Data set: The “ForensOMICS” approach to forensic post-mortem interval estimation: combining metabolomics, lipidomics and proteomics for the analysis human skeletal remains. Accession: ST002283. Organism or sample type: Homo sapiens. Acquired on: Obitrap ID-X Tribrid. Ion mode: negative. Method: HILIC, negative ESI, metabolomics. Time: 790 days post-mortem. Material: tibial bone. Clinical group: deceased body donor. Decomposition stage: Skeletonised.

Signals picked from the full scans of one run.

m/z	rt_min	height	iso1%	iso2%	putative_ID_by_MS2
1167.253	7.59	1.5e5	90	82
716.521	7.62	1.5e5	43	13
618.427	7.69	1.8e5	-	-
580.492	7.69	1.6e5	37	-
650.495	7.72	2.5e6	41	8
1120.018	7.72	1.1e6	72	31
536.502	7.72	4.7e5	30	-
718.482	7.72	1.7e5	41	-
582.508	7.72	5.6e7	39	8	C35H68NO5-
572.480	7.72	1.2e7	38	32
599.498	7.72	4.7e6	37	8
696.485	7.72	3.6e6	53	16
1109.989	7.72	1.6e6	70	59
621.518	7.72	7.4e5	40	12
676.515	7.72	2.6e5	43	12	C38H71NNaO7-
578.556	7.72	2.1e5	-	-
712.465	7.72	1.9e5	48	-
586.501	7.72	1.8e5	-	-
648.485	7.72	1.7e5	44	-
595.485	7.72	1.7e5	37	-
634.471	7.72	1.6e5	46	-
748.573	7.72	1.4e5	53	-
626.534	7.72	1.4e5	53	-
616.428	7.74	1.9e5	34	-
772.483	7.75	2.4e5	-	-
694.491	7.75	2.1e5	35	-
777.610	7.76	3.9e5	45	13	SM 36:0;O2, C41H85N2O6P [M+HCOO]-
644.544	7.78	1.8e5	35	-	C37H74NO7-
608.523	7.82	2.0e6	29	6	C37H70NO5-
598.495	7.82	1.2e6	-	-
625.513	7.82	4.9e5	39	9
722.500	7.84	3.4e5	62	21
563.502	7.85	7.5e6	39	9	C36H67O4-
537.486	7.85	6.6e5	36	10	C34H65O4-
699.476	7.85	4.5e5	41	10
1009.861	7.85	4.3e5	76	31
730.436	7.85	4.2e5	-	-
895.775	7.85	3.9e5	78	30
1128.014	7.85	2.6e5	82	24
508.347	7.85	2.5e5	-	-
